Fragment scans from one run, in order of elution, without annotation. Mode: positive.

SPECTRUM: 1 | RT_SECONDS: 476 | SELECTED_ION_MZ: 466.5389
131.004(5)
149.014(4)
466.534(100)

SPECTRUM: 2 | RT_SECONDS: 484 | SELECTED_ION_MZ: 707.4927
133.086(2)
365.109(2)
366.106(1)
707.493(100)

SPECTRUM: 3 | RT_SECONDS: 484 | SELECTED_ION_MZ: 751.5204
133.082(2)
751.519(100)

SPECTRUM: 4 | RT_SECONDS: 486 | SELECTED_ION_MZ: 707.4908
365.107(8)
366.103(3)
707.490(100)

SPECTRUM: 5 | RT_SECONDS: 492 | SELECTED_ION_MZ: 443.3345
175.014(3)
231.077(14)
443.335(100)

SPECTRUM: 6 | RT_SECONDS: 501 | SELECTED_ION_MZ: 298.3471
256.264(13)
298.346(100)

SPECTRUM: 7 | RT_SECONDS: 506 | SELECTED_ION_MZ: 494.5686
242.281(5)
363.174(4)
365.096(5)
492.555(6)
494.566(100)

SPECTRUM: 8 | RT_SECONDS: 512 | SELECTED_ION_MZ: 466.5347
102.089(2)
123.115(1)
128.102(1)
242.280(1)
311.294(18)
312.293(3)
328.321(5)
368.351(32)
369.352(7)
394.371(1)
466.535(100)

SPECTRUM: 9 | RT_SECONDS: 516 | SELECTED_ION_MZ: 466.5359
102.090(3)
242.277(1)
311.294(7)
312.296(1)
328.324(2)
368.352(17)
369.356(3)
412.371(1)
466.534(100)

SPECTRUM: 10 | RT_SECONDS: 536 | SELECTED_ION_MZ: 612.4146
389.239(5)
612.414(100)

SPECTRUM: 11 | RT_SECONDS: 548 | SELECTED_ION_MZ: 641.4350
365.106(5)
641.437(100)

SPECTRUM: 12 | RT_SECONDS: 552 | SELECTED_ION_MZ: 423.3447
242.286(6)
365.104(12)
423.344(100)

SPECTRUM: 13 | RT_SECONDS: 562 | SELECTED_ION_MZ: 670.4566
365.107(13)
505.336(6)
622.020(4)
670.453(100)

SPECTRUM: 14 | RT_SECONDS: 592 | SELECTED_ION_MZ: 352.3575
83.073(5)
100.074(25)
110.097(7)
310.345(6)
352.359(100)

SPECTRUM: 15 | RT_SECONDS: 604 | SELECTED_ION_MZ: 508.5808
203.055(3)
506.568(12)
508.581(100)

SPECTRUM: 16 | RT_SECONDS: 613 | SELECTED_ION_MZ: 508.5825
203.053(9)
506.563(12)
508.580(100)

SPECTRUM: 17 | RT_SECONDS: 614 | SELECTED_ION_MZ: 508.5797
203.052(5)
506.566(8)
508.583(100)

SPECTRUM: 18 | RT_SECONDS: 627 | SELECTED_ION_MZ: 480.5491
254.284(3)
256.301(2)
365.096(1)
464.528(2)
480.552(100)

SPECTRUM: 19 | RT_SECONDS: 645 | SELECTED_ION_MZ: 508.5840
506.560(11)
508.581(100)

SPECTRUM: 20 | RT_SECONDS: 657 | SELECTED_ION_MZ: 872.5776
87.043(3)
190.901(7)
203.052(6)
229.145(2)
365.106(34)
366.114(5)
367.118(3)
417.240(5)
475.303(4)
533.315(4)
591.360(3)
649.425(4)
707.445(3)
765.487(3)
823.553(3)
849.576(4)
870.104(3)
870.618(3)
872.574(100)

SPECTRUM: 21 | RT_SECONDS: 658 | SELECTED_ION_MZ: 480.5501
254.282(7)
258.275(5)
365.106(3)
464.526(3)
480.551(100)

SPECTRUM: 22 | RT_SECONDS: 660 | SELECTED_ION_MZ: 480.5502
254.282(4)
258.278(5)
464.522(4)
480.550(100)

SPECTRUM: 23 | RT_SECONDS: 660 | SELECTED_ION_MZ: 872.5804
185.041(5)
190.903(16)
200.123(5)
203.052(16)
358.820(4)
365.105(65)
366.110(15)
597.494(5)
870.089(5)
872.575(100)

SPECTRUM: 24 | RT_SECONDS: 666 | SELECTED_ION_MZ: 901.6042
87.044(4)
190.902(5)
229.140(3)
268.808(2)
337.107(2)
365.106(3)
417.244(5)
475.282(3)
533.327(3)
591.365(4)
592.360(2)
649.399(3)
650.418(2)
707.451(3)
708.458(2)
765.487(3)
823.514(3)
899.113(4)
899.627(6)
901.595(100)

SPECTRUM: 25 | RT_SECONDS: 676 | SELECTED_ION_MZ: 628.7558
190.902(6)
203.054(6)
365.107(19)
467.307(5)
628.760(100)

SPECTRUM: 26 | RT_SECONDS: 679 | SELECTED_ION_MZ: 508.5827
135.002(3)
203.051(4)
365.106(2)
505.336(2)
506.572(7)
508.581(100)

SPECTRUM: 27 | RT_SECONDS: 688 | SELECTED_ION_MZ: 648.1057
99.081(3)
132.984(2)
203.053(2)
337.101(20)
338.112(5)
365.102(8)
380.248(4)
409.773(2)
447.294(3)
563.369(2)
632.085(4)
632.418(2)
632.763(3)
648.105(100)

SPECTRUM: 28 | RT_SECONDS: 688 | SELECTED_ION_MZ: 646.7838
313.204(10)
337.104(100)
365.110(51)
389.249(14)
409.268(11)
438.282(12)
467.318(13)
533.334(16)
621.424(17)
632.082(18)
632.441(11)

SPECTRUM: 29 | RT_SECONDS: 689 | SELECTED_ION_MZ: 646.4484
203.054(30)
337.106(100)
365.105(60)
389.249(27)
394.245(35)
409.265(22)
447.290(24)
475.290(23)
481.311(20)
505.341(27)
592.382(20)
621.416(21)
632.093(24)
632.416(32)

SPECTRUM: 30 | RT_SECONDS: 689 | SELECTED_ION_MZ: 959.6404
99.081(4)
117.090(3)
200.119(5)
287.183(5)
365.106(7)
417.247(5)
475.288(3)
591.378(3)
649.418(6)
707.450(3)
765.475(3)
766.515(3)
823.530(3)
881.584(5)
957.165(3)
957.658(5)
959.639(100)

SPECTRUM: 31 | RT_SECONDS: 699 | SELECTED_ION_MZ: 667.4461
203.051(5)
365.103(25)
366.103(5)
380.244(5)
475.293(7)
510.322(5)
667.449(100)

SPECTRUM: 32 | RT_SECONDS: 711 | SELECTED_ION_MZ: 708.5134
132.988(7)
203.051(8)
365.103(19)
365.141(9)
439.207(12)
495.269(69)
496.268(19)
551.332(93)
552.332(26)
553.338(6)
607.291(4)
607.391(100)
608.397(42)
609.407(8)
663.386(4)
663.455(86)
664.458(47)
665.463(8)
705.462(5)
705.795(6)
706.478(4)
708.505(5)

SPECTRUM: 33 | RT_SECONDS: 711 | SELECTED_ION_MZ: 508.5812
135.002(5)
203.053(2)
256.307(2)
365.106(2)
506.571(6)
508.583(100)

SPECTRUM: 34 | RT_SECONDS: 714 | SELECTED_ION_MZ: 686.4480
190.900(5)
365.103(3)
365.223(3)
394.239(3)
423.261(4)
452.288(4)
475.290(4)
481.306(4)
510.332(4)
533.335(4)
670.779(5)
683.432(4)
684.427(4)
686.449(100)

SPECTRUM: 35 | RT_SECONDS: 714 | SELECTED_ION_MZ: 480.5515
254.284(6)
464.519(8)
480.552(100)

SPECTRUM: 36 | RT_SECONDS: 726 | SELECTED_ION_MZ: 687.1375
365.105(7)
409.274(4)
438.288(4)
447.288(6)
670.787(4)
685.432(22)
687.135(100)

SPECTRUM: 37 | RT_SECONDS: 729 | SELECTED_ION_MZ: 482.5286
135.000(5)
254.283(6)
464.515(6)
465.532(4)
480.551(100)
482.530(60)

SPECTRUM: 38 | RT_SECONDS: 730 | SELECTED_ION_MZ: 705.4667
203.049(11)
226.950(5)
337.110(6)
365.106(25)
365.132(15)
417.247(8)
475.296(7)
533.340(6)
539.338(6)
591.367(6)
649.420(6)
690.124(9)
690.463(16)
690.801(5)
702.626(5)
705.466(100)

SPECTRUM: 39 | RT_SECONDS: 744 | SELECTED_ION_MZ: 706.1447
337.106(8)
365.105(18)
365.133(16)
467.819(5)
706.149(100)

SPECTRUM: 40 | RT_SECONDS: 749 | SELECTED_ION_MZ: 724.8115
135.004(8)
365.110(7)
394.237(5)
452.289(6)
510.330(5)
685.435(9)
686.444(8)
709.479(8)
709.817(7)
724.810(100)

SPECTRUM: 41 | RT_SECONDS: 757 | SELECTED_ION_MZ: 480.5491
132.989(4)
135.002(5)
226.254(8)
254.284(8)
258.283(5)
480.554(100)

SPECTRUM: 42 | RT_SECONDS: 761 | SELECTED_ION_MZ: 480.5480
134.995(5)
254.284(10)
464.524(5)
480.550(100)

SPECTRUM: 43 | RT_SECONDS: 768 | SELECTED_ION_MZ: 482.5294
135.002(4)
254.280(7)
465.528(4)
480.551(100)
482.530(53)

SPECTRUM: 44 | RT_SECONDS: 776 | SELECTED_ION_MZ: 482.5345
135.003(5)
179.027(5)
254.290(5)
464.517(6)
480.549(100)
482.530(51)

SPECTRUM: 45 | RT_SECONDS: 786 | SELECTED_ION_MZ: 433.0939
158.965(5)
184.889(3)
185.042(24)
203.051(42)
204.053(5)
365.104(100)
366.108(18)
367.113(6)
431.285(3)

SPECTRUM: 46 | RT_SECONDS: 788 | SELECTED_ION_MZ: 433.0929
90.976(5)
158.964(18)
184.889(9)
185.042(17)
203.053(44)
204.055(4)
226.952(11)
267.046(3)
365.105(100)
366.111(14)
367.103(4)

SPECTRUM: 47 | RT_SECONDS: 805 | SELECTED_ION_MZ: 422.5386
131.000(100)
149.012(99)
166.986(9)
167.021(20)
247.907(8)
262.915(9)
297.990(9)
393.970(9)
415.979(15)

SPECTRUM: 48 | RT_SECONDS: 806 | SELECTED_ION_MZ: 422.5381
98.973(14)
112.991(17)
131.001(65)
132.005(14)
149.013(100)
150.015(10)
167.024(33)
252.908(13)
393.968(15)
413.974(10)

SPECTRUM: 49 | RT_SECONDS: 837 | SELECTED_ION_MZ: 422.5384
131.002(100)
149.010(77)
167.021(21)
331.950(22)
393.974(24)

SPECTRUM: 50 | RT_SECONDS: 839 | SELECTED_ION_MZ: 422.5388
112.990(17)
131.002(59)
149.011(100)
167.021(35)
393.972(27)

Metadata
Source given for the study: food fermentation metagenome
MS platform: maXis
Preparation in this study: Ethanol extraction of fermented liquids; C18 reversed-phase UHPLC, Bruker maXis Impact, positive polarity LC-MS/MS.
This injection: setting: beverage; material: beverage_nondairy_fermented_tea_unflavored; extract: ethanol; food ontology: kombucha; method: C18 RP-UHPLC, positive mode, maXis Impact
Dataset: GFOP - Food - Plate3 fermentedLQ
